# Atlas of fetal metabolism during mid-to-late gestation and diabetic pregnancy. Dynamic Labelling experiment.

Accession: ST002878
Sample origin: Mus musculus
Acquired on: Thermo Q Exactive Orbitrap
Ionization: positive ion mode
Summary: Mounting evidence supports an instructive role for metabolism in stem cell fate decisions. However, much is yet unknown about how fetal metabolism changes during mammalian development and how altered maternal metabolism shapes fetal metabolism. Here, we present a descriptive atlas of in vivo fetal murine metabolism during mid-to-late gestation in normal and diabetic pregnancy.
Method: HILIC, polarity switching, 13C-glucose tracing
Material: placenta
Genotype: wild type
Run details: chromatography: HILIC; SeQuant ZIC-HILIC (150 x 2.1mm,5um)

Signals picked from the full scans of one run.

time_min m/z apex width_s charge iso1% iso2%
7.51 313.007 6.2e4 12 - - -
7.51 384.114 3.6e4 16 - - -
7.51 178.122 2.8e4 156 - - -
7.51 350.963 2.6e4 12 - - -
7.51 279.092 2.5e4 718 - - -
7.51 245.978 1.8e4 29 - - -
7.51 425.043 1.7e4 22 - - -
7.51 297.034 1.6e4 32 - - -
7.51 113.109 1.4e4 133 - - -
7.51 146.925 1.3e4 49 - - -
7.51 228.006 1.1e4 45 - - -
7.51 80.954 9.0e3 29 - - -
7.51 300.005 8.9e3 22 - - -
7.51 137.096 6.8e3 140 - - -
7.51 169.122 5.7e3 116 - - -
7.56 367.138 7.9e4 25 - - -
7.56 76.040 7.3e4 19 - - -
7.56 433.115 7.1e4 25 - - -
7.56 200.911 6.4e4 25 - - -
7.56 195.042 6.2e4 16 - - -
7.56 244.010 5.8e4 25 - - -
7.56 461.137 5.0e4 49 1 23 -
7.56 395.160 4.9e4 25 - - -
7.56 106.086 4.1e4 13 - - -
7.56 315.950 3.3e4 25 - - -
7.56 261.982 1.9e4 22 - - -
7.56 184.937 1.8e4 22 - - -
7.56 397.896 1.5e4 13 - - -
7.56 405.094 1.5e4 16 - - -
7.56 372.140 1.2e4 22 - - -
7.56 160.097 1.1e4 233 - - -
7.56 195.122 1.1e4 59 - - -
7.56 200.920 1.0e4 19 - - -
7.56 155.070 9.6e3 202 - - -
7.56 334.989 9.5e3 19 - - -
7.56 146.081 8.0e3 39 - - -
7.56 284.003 6.6e3 16 - - -
7.61 86.097 5.4e4 26 - - -
7.61 184.086 3.8e4 22 - - -
7.61 335.063 3.0e4 23 - - -
7.61 212.103 2.5e4 26 - - -
7.61 100.022 2.5e4 22 - - -
7.61 112.108 2.2e4 29 - - -
7.61 141.113 2.0e4 311 - - -
7.61 381.922 1.3e4 16 - - -
7.61 280.263 1.3e4 95 - - -
7.61 228.036 1.1e4 29 - - -
7.61 340.018 6.7e3 23 - - -
7.61 151.112 6.0e3 39 - - -
7.61 171.100 6.0e3 19 - - -
7.67 101.060 5.3e4 16 - - -
7.67 374.095 3.4e4 19 - - -
7.67 133.060 2.1e4 29 - - -
7.67 276.047 1.6e4 19 - - -
7.67 161.128 1.4e4 16 - - -
7.67 164.091 1.2e4 19 - - -
7.67 482.196 1.0e4 13 - - -
7.67 112.076 9.5e3 112 - - -
7.67 436.724 8.9e3 26 - - -
7.67 139.123 8.8e3 225 - - -
7.67 332.161 7.2e3 16 - - -
7.72 205.082 3.1e4 20 - - -
7.72 238.091 2.6e4 19 - - -
7.72 140.010 2.2e4 26 - - -
7.72 195.002 2.0e4 29 - - -
7.72 248.932 1.6e4 13 - - -
7.72 361.182 1.4e4 13 - - -
7.72 232.958 1.1e4 16 - - -
7.72 314.074 1.0e4 13 - - -
7.72 136.075 6.3e3 33 - - -
7.72 80.050 6.0e3 30 - - -
7.77 113.071 5.4e4 16 - - -
7.77 205.999 5.2e4 16 - - -
7.77 200.893 1.7e4 49 - - -
7.77 115.087 1.5e4 16 - - -
7.77 114.055 1.5e4 36 - - -
7.77 255.064 1.3e4 20 - - -
7.77 198.084 1.1e4 13 - - -
7.77 420.750 1.0e4 20 - - -
7.77 176.066 9.1e3 16 - - -
7.77 356.776 6.8e3 23 - - -
7.83 203.113 8.1e4 16 - - -
7.83 527.069 7.1e4 20 1 13 -
7.83 175.107 5.0e4 16 - - -
7.83 560.077 4.8e4 20 - - -
7.83 264.039 3.7e4 20 - - -
7.83 282.839 3.7e4 36 - - -
7.83 191.066 2.7e4 17 - - -
7.83 135.022 2.4e4 13 - - -
7.83 190.025 2.3e4 13 - - -
7.83 565.025 2.1e4 13 - - -
7.83 116.143 1.9e4 20 - - -
7.83 360.059 1.8e4 17 - - -
7.83 338.805 1.7e4 42 - - -
7.83 322.831 1.6e4 23 - - -
7.83 145.060 1.1e4 27 - - -
7.83 284.837 8.8e3 29 - - -
7.83 404.776 7.3e3 16 - - -
7.83 121.101 5.3e3 30 - - -
7.88 511.095 5.2e4 20 1 15 -
